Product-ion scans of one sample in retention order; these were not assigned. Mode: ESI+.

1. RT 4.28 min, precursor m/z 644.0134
Mass	Height
99.9929	0.06
159.0269	0.05
173.9704	0.05
213.1637	0.08
213.9706	0.06
238.1059	0.05
244.9296	0.06
285.0179	0.07
288.0709	0.05
309.9439	0.06
313.8203	0.06
326.2698	0.06
368.9709	0.06
394.0667	0.07
441.0932	0.05
449.3814	0.06
452.9753	0.05
463.2329	0.05
510.9952	0.06
526.0874	0.06
562.0051	0.05
562.3646	0.06
602.0232	0.13
609.9876	0.05
621.7434	0.06
641.0041	0.29
641.5021	0.13
644.0132	1.00

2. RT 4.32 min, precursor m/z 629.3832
Mass	Height
141.0160	0.07
229.1944	0.09
253.1968	0.08
255.2157	0.16
269.2225	0.08
309.2580	0.07
325.2584	0.11
345.1253	0.08
363.3098	0.12
381.3155	1.00
382.3183	0.09
388.7939	0.07
399.3289	0.51
400.3283	0.20
417.3312	0.21
418.3458	0.16
432.3297	0.07
512.3021	0.07
557.3536	0.18
558.3722	0.09
575.3590	0.27
576.3743	0.09
593.3773	0.09
594.3738	0.11
597.0266	0.07
612.3916	0.09
622.0475	0.08
627.3635	0.12

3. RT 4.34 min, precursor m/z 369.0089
Mass	Height
124.9666	0.69
129.0532	0.76
137.0936	0.62
181.9566	0.76
208.1118	0.62
229.9179	0.81
263.9558	0.69
269.9389	0.62
278.9841	0.64
288.9802	0.62
297.9928	0.62
305.2212	0.69
313.1519	0.90
313.9521	0.81
330.1309	0.90
331.9554	0.79
339.0023	0.71
349.0062	1.00
350.1509	0.93
355.9498	0.95
357.2342	0.67
360.0173	0.76
367.1484	0.67
367.2626	0.74

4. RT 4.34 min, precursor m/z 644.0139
Mass	Height
121.0838	0.03
130.0133	0.02
142.9353	0.03
267.9312	0.03
283.0578	0.03
289.9433	0.02
298.1181	0.02
309.9281	0.02
309.9552	0.02
314.6866	0.03
317.0638	0.03
367.0615	0.02
435.3076	0.02
435.9753	0.04
455.9106	0.02
466.2635	0.02
503.6885	0.03
523.1718	0.03
540.0075	0.04
546.3026	0.02
562.0311	0.03
582.0215	0.02
590.3279	0.03
597.6745	0.03
601.9998	0.06
641.0018	0.21
642.0083	0.09
644.0101	1.00

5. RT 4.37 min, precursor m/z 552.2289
Mass	Height
99.9863	0.12
135.1201	0.06
136.9222	0.06
154.9285	0.07
185.0461	0.08
185.1673	0.06
214.9474	0.06
325.3120	0.07
329.1512	0.07
331.0565	0.11
349.9601	0.06
351.2942	0.07
357.2738	0.08
394.1691	0.06
395.2296	0.25
413.2385	0.66
414.2292	0.06
414.2650	0.08
431.2075	0.08
431.2495	0.34
432.2436	0.08
493.1910	0.28
494.1941	0.12
508.9994	0.07
511.2058	0.30
529.2177	1.00
530.2274	0.33
531.2203	0.19

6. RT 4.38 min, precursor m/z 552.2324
Mass	Height
174.1362	0.05
213.1150	0.05
235.0622	0.05
269.1088	0.07
274.1125	0.06
331.1582	0.06
363.1076	0.06
395.2299	0.27
396.2218	0.05
413.2356	0.57
414.2434	0.06
431.2487	0.27
449.2596	0.06
450.2561	0.05
454.2794	0.06
488.7514	0.05
493.1989	0.33
494.2011	0.14
495.1904	0.05
502.2961	0.06
511.1494	0.10
511.1992	0.33
512.2162	0.08
520.0936	0.06
529.2126	1.00
530.2178	0.28
531.2032	0.10
552.2299	0.07

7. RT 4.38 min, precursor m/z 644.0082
Mass	Height
81.0690	0.04
103.0332	0.04
121.0570	0.03
147.0496	0.05
190.9579	0.03
256.8625	0.03
261.1164	0.04
279.1228	0.04
324.1140	0.04
333.0274	0.03
341.1083	0.03
371.9860	0.04
415.7759	0.04
444.2517	0.03
452.7388	0.05
453.9230	0.03
455.9994	0.03
533.2219	0.04
535.2032	0.04
602.0137	0.13
624.7427	0.04
629.0024	0.04
634.8042	0.04
638.9150	0.04
641.0062	0.24
641.5016	0.12
642.0120	0.03
644.0130	1.00

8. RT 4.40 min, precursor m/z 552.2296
Mass	Height
161.1287	0.06
251.0953	0.07
268.1093	0.06
324.1823	0.06
346.0510	0.06
373.0042	0.06
395.2277	0.17
396.2361	0.10
412.0333	0.07
413.2384	0.72
414.2422	0.14
417.2329	0.07
431.2481	0.16
449.2677	0.15
463.2336	0.07
471.5297	0.06
493.1581	0.06
493.1909	0.41
494.1891	0.11
495.1708	0.07
495.1935	0.06
511.0830	0.06
511.2000	0.32
529.2147	1.00
530.2166	0.39
531.2025	0.10
533.2242	0.06
542.6318	0.06

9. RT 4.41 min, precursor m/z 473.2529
Mass	Height
144.0581	0.04
147.1124	0.07
163.1465	0.05
175.1134	0.05
177.1421	0.03
181.1188	0.05
199.1109	0.04
201.1711	0.07
202.1651	0.04
211.1505	0.04
215.1811	0.04
235.1737	0.04
243.2061	0.04
262.1613	0.05
275.1885	0.03
355.1689	0.04
357.2783	1.00
358.2795	0.29
364.1267	0.05
375.2859	0.11
376.2948	0.09
389.1656	0.04
406.2263	0.05
415.7206	0.04
419.4057	0.04
433.9969	0.03
439.6605	0.04
451.9985	0.05

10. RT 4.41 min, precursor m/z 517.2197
Mass	Height
110.1052	0.07
119.0869	0.08
123.1146	0.07
127.0381	0.08
135.0284	0.07
136.0774	0.09
142.9383	1.00
144.9333	0.07
149.1317	0.07
176.9742	0.10
207.0037	0.09
226.9549	0.07
297.1375	0.08
327.1344	0.07
353.0539	0.10
357.2736	0.09
387.2121	0.08
391.1749	0.06
402.9988	0.06
416.9937	0.06
431.1855	0.06
442.8357	0.07
461.2850	0.08
463.3002	0.08
469.2228	0.11
472.2884	0.10
496.3936	0.07
517.2252	0.25

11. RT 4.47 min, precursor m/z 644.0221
Mass	Height
242.9456	0.14
300.1089	0.23
335.6795	0.16
359.3284	0.18
383.2058	0.16
430.2425	0.19
446.1572	0.23
448.1434	0.18
467.1371	0.17
490.9608	0.16
509.6895	0.15
547.9163	0.31
571.1473	0.19
582.0021	0.17
583.0200	0.14
586.0388	0.14
590.2070	0.17
602.0175	0.39
602.2348	0.15
603.0308	0.18
603.7670	0.14
622.0367	0.18
640.3283	0.15
641.0134	1.00
641.1025	0.14
641.5202	0.30
642.0002	0.15
642.3782	0.20

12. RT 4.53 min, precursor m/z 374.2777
Mass	Height
119.0845	0.03
131.0861	0.03
133.1011	0.02
145.1010	0.06
147.1176	0.02
157.1011	0.03
159.1165	0.05
161.1342	0.02
171.1172	0.04
185.1334	0.05
197.1336	0.02
199.1476	0.05
213.1647	0.07
227.1439	0.03
227.1799	0.05
239.1799	0.11
245.1531	0.07
246.1575	0.02
247.1681	0.02
254.2032	0.07
255.2093	0.02
273.1864	0.04
319.2420	0.03
337.2528	0.06
355.2637	1.00
356.2668	0.28
357.2708	0.04
374.2787	0.10

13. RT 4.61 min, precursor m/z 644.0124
Mass	Height
128.0488	0.05
138.0836	0.05
216.1271	0.05
249.9491	0.06
284.0099	0.05
327.9573	0.05
346.2502	0.05
373.9597	0.05
382.4573	0.06
389.9607	0.06
404.4371	0.05
404.8849	0.05
455.9159	0.05
537.6775	0.05
540.0006	0.06
550.7471	0.05
553.8812	0.05
563.6411	0.07
598.9070	0.07
602.0196	0.12
605.2235	0.05
620.7730	0.05
622.0299	0.05
639.9778	0.05
641.0186	0.09
641.3003	0.06
641.5010	0.06
644.0095	1.00

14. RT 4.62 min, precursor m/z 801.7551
Mass	Height
185.1208	0.06
190.0838	0.05
202.0257	0.05
306.0915	0.05
358.9802	0.05
360.0556	0.05
377.0439	0.06
391.0795	0.05
393.0675	0.05
393.0966	0.06
393.9868	0.05
407.0926	0.06
449.1998	0.05
477.9844	0.12
480.9570	0.05
498.1238	0.06
551.3643	0.08
581.0695	0.04
587.3604	0.08
603.3698	0.05
604.3270	0.06
622.0286	1.00
622.8746	0.06
623.0284	0.21
655.3563	0.04
710.3872	0.05
743.2442	0.04
798.6177	0.05

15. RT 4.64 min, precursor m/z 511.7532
Mass	Height
93.0711	0.04
109.1005	0.05
119.0844	0.08
147.1174	0.05
158.9960	0.05
176.1541	0.04
203.1826	0.05
219.0188	0.07
261.0308	0.08
275.0122	0.05
279.0408	0.11
280.0621	0.05
297.0345	0.04
311.0303	0.04
333.2166	0.04
335.0280	0.05
425.1031	0.10
480.8444	0.04
481.0878	0.22
482.1025	0.07
491.2472	0.06
491.7480	0.08
500.2476	1.00
500.7052	0.06
500.7478	0.76
501.2534	0.17
501.7075	0.04
501.7496	0.12

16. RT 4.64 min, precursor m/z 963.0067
Mass	Height
85.0265	0.09
127.0406	0.09
145.0277	0.09
147.0639	0.10
163.0556	0.09
177.1665	0.10
191.1770	0.08
204.1906	0.09
273.0568	0.09
331.1035	0.48
377.0378	0.08
379.0829	0.19
405.3520	0.09
415.1231	0.17
423.3595	0.21
427.1186	0.17
445.1336	0.72
446.1384	0.09
479.1393	0.09
481.0924	0.12
489.1179	0.13
507.0852	0.09
507.1313	1.00
508.1362	0.14
525.1476	0.14
657.4102	0.11
959.5017	0.11
963.0000	0.26

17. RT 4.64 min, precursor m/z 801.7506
Mass	Height
136.0721	0.07
160.0029	0.06
168.8601	0.05
266.0341	0.07
274.0326	0.05
285.1629	0.06
291.9492	0.09
316.9293	0.05
351.0603	0.06
357.2219	0.06
435.8661	0.06
447.9293	0.06
448.2248	0.09
477.9938	0.07
483.0728	0.06
490.9451	0.07
533.3476	0.10
541.0908	0.07
543.5576	0.06
600.0698	0.06
622.0279	1.00
623.0334	0.35
691.3624	0.09
719.0744	0.06
722.0253	0.09
723.1470	0.07
726.4142	0.08
738.9851	0.06

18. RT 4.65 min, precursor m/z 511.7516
Mass	Height
93.0684	0.06
111.9798	0.06
137.1335	0.06
161.1299	0.08
163.1409	0.06
187.1433	0.07
189.0079	0.08
189.1680	0.11
201.0055	0.08
207.0357	0.10
219.0161	0.08
233.1919	0.06
271.1272	0.07
279.0373	0.09
282.9240	0.07
421.2241	0.06
425.1029	0.12
435.9058	0.07
481.0746	0.07
482.1059	0.08
489.0581	0.06
500.2457	1.00
500.7005	0.06
500.7498	0.49
501.2504	0.40
501.7540	0.10
502.2551	0.07
502.6537	0.06

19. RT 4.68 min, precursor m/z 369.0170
Mass	Height
95.0885	0.41
113.0961	0.39
117.9947	0.47
157.0056	0.39
159.1165	1.00
162.9226	0.41
179.0663	0.47
217.9386	0.41
229.9122	0.44
247.9297	0.48
271.9313	0.71
283.2407	0.41
297.0999	0.41
307.9958	0.41
314.9041	0.41
315.2887	0.54
327.0073	0.62
340.0183	0.82
340.3514	0.42
344.1318	0.59
345.0790	0.42
346.1798	0.57
346.9662	0.52
348.0076	0.42
356.0412	0.57
358.0050	0.49
360.0186	0.41
367.3405	0.81

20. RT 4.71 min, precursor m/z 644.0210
Mass	Height
253.2118	0.20
270.2826	0.19
311.0130	0.16
318.0628	0.16
329.1415	0.16
333.7101	0.21
365.1429	0.15
367.3361	0.17
387.2212	0.16
395.2854	0.15
404.2453	0.28
413.9830	0.18
471.3148	0.29
473.0830	0.18
499.9898	0.15
517.1053	0.18
551.1277	0.17
567.3323	0.16
582.0184	0.21
587.1959	0.17
588.3456	0.18
591.2807	0.16
602.0130	0.38
608.0008	0.25
628.2285	0.16
636.0034	0.17
641.0030	1.00
641.5004	0.38

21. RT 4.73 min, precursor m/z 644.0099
Mass	Height
160.9645	0.05
184.9867	0.06
222.0422	0.04
227.1169	0.04
243.0344	0.04
257.0827	0.04
257.2315	0.05
288.0006	0.05
299.0358	0.05
311.9379	0.05
332.2138	0.05
420.0023	0.04
430.0014	0.06
444.9174	0.04
454.0034	0.05
471.3088	0.04
483.2191	0.04
488.0326	0.04
521.9557	0.04
553.2389	0.05
561.2694	0.05
586.9141	0.05
602.0293	0.09
616.3956	0.06
623.0233	0.06
641.0095	0.14
641.5146	0.07
644.0101	1.00

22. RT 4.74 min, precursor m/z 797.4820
Mass	Height
141.0203	0.18
159.0291	0.16
161.1306	0.08
163.0630	0.41
177.0419	0.16
189.1663	0.12
201.1671	0.08
203.1827	0.20
215.1826	0.14
217.1935	0.07
219.1693	0.11
221.1916	0.15
233.1928	0.08
247.2015	0.09
257.2225	0.09
313.2458	0.10
383.3295	0.11
423.3647	1.00
424.3637	0.25
441.3741	0.79
442.3785	0.34
581.3829	0.11
599.3950	0.20
617.4085	0.22
635.4007	0.09
636.4188	0.09
719.2786	0.08
797.4729	0.68

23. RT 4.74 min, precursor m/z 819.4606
Mass	Height
128.9834	0.30
147.1126	0.23
183.1474	0.25
185.0412	0.47
214.9735	0.24
226.0709	0.25
271.2871	0.32
281.0608	0.36
303.0385	0.28
310.9317	0.25
343.0591	0.61
360.0046	0.34
361.0694	1.00
379.0941	0.34
418.7099	0.30
428.1635	0.25
466.1527	0.28
475.9981	0.28
487.1590	0.24
602.1177	0.25
636.5289	0.30
689.1392	0.24
717.1537	0.24
725.5030	0.31
739.0969	0.25
759.9368	0.28
771.2866	0.28
783.7332	0.31

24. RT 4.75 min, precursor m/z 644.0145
Mass	Height
97.0292	0.03
154.9445	0.04
180.0978	0.04
188.0237	0.03
228.0717	0.05
257.0658	0.05
289.9312	0.04
332.1230	0.03
399.0068	0.04
434.9658	0.03
464.0850	0.04
471.2430	0.04
513.9406	0.03
528.8480	0.03
540.9744	0.04
541.9980	0.04
561.5707	0.03
572.8063	0.04
602.0308	0.12
603.0032	0.05
607.6074	0.04
608.1668	0.03
619.1718	0.04
637.2256	0.05
641.0079	0.27
641.4965	0.06
642.0038	0.03
644.0104	1.00

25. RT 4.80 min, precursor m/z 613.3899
Mass	Height
141.0104	0.12
149.1291	0.12
177.0426	0.17
189.1669	0.10
218.1961	0.09
229.1979	0.09
230.2039	0.09
231.2072	0.09
243.1839	0.09
355.3405	0.09
365.3215	0.21
383.3314	1.00
384.3350	0.47
385.3336	0.15
401.1150	0.09
401.3436	0.26
402.3582	0.09
405.9907	0.09
417.3235	0.13
512.2028	0.11
541.3448	0.10
547.4562	0.12
551.0562	0.11
559.3489	0.11
560.3571	0.12
577.3755	0.24
589.5604	0.09
595.3748	0.10

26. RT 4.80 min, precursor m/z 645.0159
Mass	Height
99.9844	0.57
128.9771	0.83
172.1145	0.68
177.0506	0.55
180.9333	0.57
194.1593	0.49
208.9815	0.68
219.0680	0.49
267.9592	0.49
283.0763	0.55
301.1231	0.49
302.1530	0.66
332.9911	0.55
336.9714	0.60
409.1290	1.00
430.8055	0.49
460.9794	0.51
465.2545	0.53
484.1754	0.66
497.5303	0.51
531.8805	0.62
534.8969	0.53
540.4365	0.96
559.1462	0.64
573.4549	0.62
602.0252	0.64
603.0668	0.70
622.0190	0.98

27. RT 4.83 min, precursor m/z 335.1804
Mass	Height
108.0521	0.50
136.9344	0.62
141.1166	0.85
149.0527	0.44
175.1474	0.54
224.9457	0.69
238.0724	0.54
255.2020	0.42
271.2065	0.73
272.8719	0.33
274.1413	0.44
275.1248	0.54
278.0392	1.00
291.0521	0.71
299.0802	0.73
313.2049	0.88
331.2227	0.33
335.1847	0.40

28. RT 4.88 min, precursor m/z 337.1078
Mass	Height
81.0722	0.05
125.0607	0.05
184.1097	0.05
211.0823	0.04
214.1174	0.05
225.1382	0.04
227.0019	0.05
227.1843	0.05
233.8347	0.04
242.9514	0.05
264.0366	0.04
271.2088	0.04
274.1721	0.05
276.1158	0.07
285.9511	0.04
289.1422	0.04
296.1621	0.05
297.2246	0.05
318.9542	0.03
331.2084	0.09
332.0498	0.05
335.2121	0.04
337.1043	1.00

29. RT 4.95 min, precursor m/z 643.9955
Mass	Height
123.0629	0.22
146.0990	0.23
153.9809	0.26
158.1000	0.20
188.0099	0.17
224.9400	0.17
263.9471	0.17
281.2754	0.19
289.9315	0.17
298.0406	0.17
318.9529	0.24
362.0441	0.17
398.9949	0.17
417.1344	0.17
443.0287	0.22
489.0424	0.17
507.5428	0.19
519.9927	0.20
520.2364	0.18
534.2689	0.20
538.0299	0.17
545.7238	0.17
582.0134	0.29
602.0244	0.42
613.0455	0.22
641.0043	1.00
641.4960	0.36
641.7681	0.21

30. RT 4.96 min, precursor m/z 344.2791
Mass	Height
77.0051	0.06
81.0684	0.02
85.0273	0.25
98.9855	0.04
106.0374	0.04
114.1028	0.04
117.0379	0.03
118.0603	0.03
130.0697	0.04
158.0563	0.02
177.1664	0.03
183.1651	0.02
201.0379	0.03
226.1205	0.02
234.9329	0.03
259.1200	0.03
265.1077	0.03
267.0356	0.03
269.1328	0.03
285.1953	0.06
285.2179	0.06
298.1891	0.03
301.3022	0.04
325.2528	0.05
331.1552	0.03
334.2028	0.03
342.2690	0.08
344.2815	1.00

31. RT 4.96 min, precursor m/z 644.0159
Mass	Height
99.9903	0.05
103.9790	0.06
165.1617	0.05
198.0387	0.04
198.9050	0.05
201.0026	0.05
290.9160	0.04
308.9395	0.08
336.0087	0.07
341.2548	0.07
393.9702	0.05
399.0569	0.06
435.3591	0.06
479.2006	0.07
517.9965	0.05
524.9226	0.06
538.0192	0.05
540.9014	0.08
551.9685	0.04
585.5776	0.05
587.4911	0.05
597.1235	0.04
601.9867	0.05
602.0338	0.13
611.0370	0.06
622.0313	0.05
640.9984	0.11
644.0089	1.00

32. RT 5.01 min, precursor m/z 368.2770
Mass	Height
85.1027	0.10
90.0582	0.08
119.0837	0.06
168.9663	0.09
175.0269	0.08
175.1500	0.10
202.9754	0.10
207.0100	0.07
207.8836	0.08
214.0148	0.10
215.0161	0.08
233.8897	0.11
243.9466	0.07
246.9191	0.07
247.9324	0.25
254.0604	0.08
269.9413	0.08
278.0157	0.09
298.6895	0.08
306.9990	0.09
321.1751	0.07
331.9558	0.10
333.0222	0.09
339.7361	0.08
344.2621	0.08
347.0081	0.09
359.2247	0.07
368.2782	1.00

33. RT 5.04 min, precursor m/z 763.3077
Mass	Height
184.0633	0.04
193.0502	0.03
196.0977	0.03
239.1138	0.03
240.1296	0.04
241.1343	0.03
253.1344	0.04
255.1501	0.05
272.1412	0.03
299.0505	0.05
299.1399	1.00
300.1427	0.27
437.1909	0.04
447.7676	0.03
457.1710	0.04
463.1768	0.03
471.0345	0.03
475.1711	0.71
475.2409	0.03
476.1800	0.14
477.1826	0.03
523.2126	0.03
555.2292	0.03
585.2602	0.03
631.2121	0.03
644.5667	0.03
736.4717	0.03
761.3033	0.05

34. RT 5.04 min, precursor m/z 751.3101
Mass	Height
163.0152	0.05
196.1081	0.06
210.1195	0.06
223.0505	0.06
283.0552	0.08
334.2979	0.05
343.1064	0.06
372.8315	0.06
415.2203	0.07
425.8789	0.07
437.1223	0.06
437.1963	1.00
438.1975	0.28
439.2063	0.13
440.8928	0.06
463.1616	0.06
505.2527	0.07
533.0131	0.06
539.7090	0.06
553.0281	0.06
613.1276	0.06
622.0214	0.16
656.1773	0.08
661.9767	0.08
682.6356	0.06
684.9820	0.06
702.9153	0.06
734.1346	0.07

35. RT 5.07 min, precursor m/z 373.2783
Mass	Height
105.0697	0.38
127.0106	0.40
181.1252	0.34
183.1410	0.43
192.8920	0.34
227.1819	0.55
229.9269	0.33
238.1932	0.34
244.9940	0.52
247.9335	1.00
248.9259	0.62
252.9340	0.33
271.9431	0.37
297.9861	0.44
322.9626	0.37
328.9630	0.39
330.0166	0.55
339.0060	0.41
348.0115	0.39
348.7397	0.35
355.2667	0.72
359.1395	0.33
367.1721	0.37
369.0209	0.43
373.2817	0.45

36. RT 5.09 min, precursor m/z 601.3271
Mass	Height
137.1322	0.07
152.8928	0.07
163.0567	0.10
219.2070	0.07
245.0326	0.09
267.9497	0.08
290.9599	0.09
312.8556	0.07
340.7924	0.11
341.3044	1.00
342.3066	0.16
348.1230	0.09
361.0262	0.08
382.4183	0.08
405.3579	0.07
421.2769	0.11
436.1317	0.10
477.5103	0.13
487.1122	0.09
529.8928	0.12
536.0170	0.08
541.2961	0.09
542.7565	0.07
545.5366	0.09
559.5127	0.08
576.9286	0.10
583.3259	0.12
584.3176	0.09

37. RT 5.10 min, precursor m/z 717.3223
Mass	Height
137.1189	0.05
156.0707	0.04
187.0762	0.04
197.1081	0.06
199.1319	0.04
211.1208	0.05
239.1189	0.05
245.1113	0.05
282.1243	0.04
291.0154	0.04
299.1377	1.00
300.1416	0.26
312.1132	0.04
348.1208	0.04
349.2675	0.05
431.1830	0.29
436.4516	0.04
453.0129	0.04
497.9037	0.04
546.7728	0.05
577.2270	0.05
585.2614	0.20
586.2718	0.08
634.4413	0.04
660.4709	0.05
670.0248	0.04
696.6250	0.05
717.3217	0.04

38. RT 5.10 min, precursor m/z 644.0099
Mass	Height
154.9292	0.08
166.9110	0.06
169.0338	0.05
216.9601	0.10
240.9674	0.06
254.9760	0.06
274.8619	0.07
299.1159	0.05
308.0020	0.05
328.9260	0.05
366.8924	0.08
367.1223	0.06
390.9825	0.06
438.2861	0.06
483.0915	0.07
493.0913	0.08
496.4199	0.05
526.2620	0.06
562.9222	0.06
599.3294	0.06
602.0239	0.17
606.4563	0.05
637.9705	0.06
641.0049	0.23
641.5168	0.08
641.6287	0.13
641.9996	0.07
644.0134	1.00

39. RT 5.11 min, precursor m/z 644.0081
Mass	Height
141.0177	0.03
196.0499	0.03
208.9822	0.03
287.9362	0.02
317.0654	0.03
333.6588	0.04
364.0554	0.03
407.7173	0.03
435.4438	0.03
455.9886	0.04
458.8659	0.03
459.1815	0.02
492.7322	0.03
542.2665	0.03
562.0079	0.03
568.0249	0.04
573.9794	0.03
583.0005	0.03
583.3901	0.03
602.0205	0.11
603.2858	0.04
611.2522	0.03
640.1239	0.03
640.8706	0.03
640.9918	0.09
641.1930	0.03
641.2353	0.04
644.0112	1.00

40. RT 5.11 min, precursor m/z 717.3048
Mass	Height
84.0827	0.06
112.9980	0.06
211.0787	0.08
225.1106	0.10
227.1146	0.06
230.8520	0.06
240.1275	0.07
241.1310	0.05
253.1324	0.05
256.9311	0.06
299.1394	1.00
299.1824	0.08
300.1458	0.27
401.0078	0.05
417.2372	0.07
431.1804	0.26
432.2053	0.06
520.7034	0.08
554.4926	0.06
566.0690	0.07
566.7495	0.05
574.4476	0.07
585.2708	0.28
586.2632	0.13
622.0219	0.11
685.1267	0.05
706.0884	0.05
715.6605	0.07

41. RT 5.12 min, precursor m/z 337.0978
Mass	Height
132.8844	0.92
203.0487	0.37
217.2538	1.00
222.0412	0.37
229.9028	0.31
231.8318	0.46
233.0669	0.33
251.1628	0.33
253.9017	0.63
266.9170	0.38
271.1929	0.31
272.9804	0.37
277.0319	0.58
280.0550	0.67
290.2447	0.44
292.9943	0.35
300.9045	0.35
317.0684	0.60
331.2014	0.42
332.2260	0.58

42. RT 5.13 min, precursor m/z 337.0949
Mass	Height
150.1037	0.46
152.8959	0.30
169.0474	0.47
172.9715	0.30
182.8182	1.00
201.0436	0.67
220.8433	0.46
246.9165	0.42
261.1012	0.39
272.8249	0.28
283.1432	0.58
286.9522	0.42
289.0038	0.32
310.1261	0.39
331.2311	0.35
333.1951	0.37

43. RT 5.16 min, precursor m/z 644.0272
Mass	Height
206.1411	0.30
227.0006	0.32
227.9281	0.24
322.0397	0.24
338.0956	0.25
343.2632	0.26
354.9037	0.64
356.0638	0.26
393.9751	0.40
400.6578	0.35
415.1327	0.43
429.3469	0.32
433.0249	0.40
485.2812	0.29
498.9462	0.34
502.2569	0.33
514.2164	0.26
529.2155	0.25
557.9504	0.26
559.2076	0.26
587.3292	0.30
597.9629	0.26
601.9352	0.26
602.0353	1.00
603.0165	0.38
626.2907	0.32
641.0093	0.77
641.9927	0.26

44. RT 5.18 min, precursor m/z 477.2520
Mass	Height
277.1477	0.02
306.9434	0.02
324.9395	0.02
339.2873	0.02
357.2833	0.03
359.9543	0.03
367.7521	0.02
369.1486	0.02
395.2257	0.14
396.2336	0.04
413.2370	0.22
413.3721	0.02
414.2447	0.07
415.2485	0.03
415.2791	0.02
416.2809	0.03
417.2281	0.04
431.2457	0.32
432.2436	0.12
433.2526	0.03
449.2585	1.00
450.1512	0.03
450.2635	0.22
451.2052	0.03
451.2673	0.05
453.2595	0.02
467.2688	0.17
468.2664	0.05

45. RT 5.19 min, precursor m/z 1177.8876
Mass	Height
215.1816	0.02
339.2693	0.03
357.2793	1.00
358.2830	0.26
359.2838	0.03
375.2909	0.09
376.2954	0.02
393.2997	0.02
785.5908	0.21
786.5943	0.12
787.6015	0.04

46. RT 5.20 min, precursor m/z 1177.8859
Mass	Height
161.1316	0.02
175.1481	0.02
195.1382	0.04
215.1814	0.02
229.1964	0.02
275.2019	0.04
339.2719	0.03
357.2795	1.00
358.2828	0.27
359.2862	0.03
375.2896	0.13
376.2931	0.03
785.5955	0.34
786.5947	0.12
787.5985	0.04

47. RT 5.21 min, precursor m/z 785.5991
Mass	Height
149.1341	0.02
161.1346	0.04
175.1501	0.02
177.1289	0.02
189.1624	0.02
195.1370	0.03
201.1650	0.03
215.1816	0.02
243.2115	0.04
247.1712	0.04
257.2284	0.05
275.2029	0.02
339.2698	0.04
357.2788	1.00
358.2831	0.29
359.2862	0.03
375.2892	0.22
376.2930	0.03
785.5905	0.05

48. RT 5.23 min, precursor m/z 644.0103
Mass	Height
151.9664	0.08
197.1197	0.05
208.1383	0.05
221.9251	0.06
240.1216	0.05
249.9916	0.07
316.9942	0.07
339.2121	0.04
339.2654	0.06
403.4502	0.06
448.7046	0.06
449.2508	0.10
472.1389	0.07
483.5033	0.07
485.1944	0.07
507.2187	0.05
521.1443	0.06
555.0178	0.05
558.0359	0.04
574.4427	0.04
579.6142	0.07
580.2421	0.07
590.2810	0.06
602.0303	0.06
607.3609	0.06
637.9612	0.07
641.0038	0.10
644.0134	1.00

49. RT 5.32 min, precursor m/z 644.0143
Mass	Height
97.0296	0.05
128.9528	0.05
135.0926	0.04
240.9571	0.04
276.9279	0.05
282.0439	0.04
286.9875	0.08
337.2723	0.05
404.0394	0.05
404.1800	0.05
412.6639	0.06
427.0572	0.04
449.1767	0.05
481.7752	0.05
518.0046	0.04
560.2784	0.05
582.0040	0.04
584.8022	0.04
599.9861	0.04
601.1224	0.04
602.0358	0.06
602.1253	0.04
602.9194	0.06
623.0521	0.05
641.0072	0.19
641.3712	0.04
641.5101	0.15
644.0127	1.00

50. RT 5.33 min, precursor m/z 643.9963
Mass	Height
75.0442	0.28
157.1301	0.33
165.0931	0.33
166.0916	0.34
269.9463	0.27
285.1869	0.37
324.9752	0.33
341.0310	0.31
361.9585	0.32
416.9743	0.26
429.3777	0.25
441.1223	0.34
447.2421	0.26
459.3347	0.30
465.2334	0.35
477.5376	0.34
514.9974	0.26
515.1624	0.40
522.6191	0.27
530.9943	0.30
559.0978	0.26
569.6337	0.26
595.9074	0.27
598.9981	0.27
602.0197	0.51
615.0637	0.29
640.9995	1.00
641.5012	0.36

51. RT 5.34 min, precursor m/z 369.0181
Mass	Height
85.0267	1.00
105.0679	0.57
130.0580	0.57
143.0599	0.57
167.9421	0.49
176.9407	0.53
187.0066	0.61
199.0486	0.49
207.0109	0.49
225.2781	0.51
226.9245	0.57
227.9906	0.51
247.9327	0.96
268.2722	0.88
277.9783	0.61
287.9486	0.57
298.7144	0.80
298.9929	0.69
307.9963	0.55
316.9484	0.51
318.9432	0.69
328.9334	0.63
339.0046	0.55
348.7278	0.75
350.0125	0.61
353.3116	0.67
367.2802	0.49

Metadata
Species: Homo sapiens
Instrument: impact
Preparation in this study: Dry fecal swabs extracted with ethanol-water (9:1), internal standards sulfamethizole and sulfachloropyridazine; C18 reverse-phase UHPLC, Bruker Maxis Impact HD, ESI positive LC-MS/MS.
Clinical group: healthy
Material: feces
Extract: ethanol-water (9:1)
Method: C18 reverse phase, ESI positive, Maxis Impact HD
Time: day 2
Data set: Malawi Legume Study
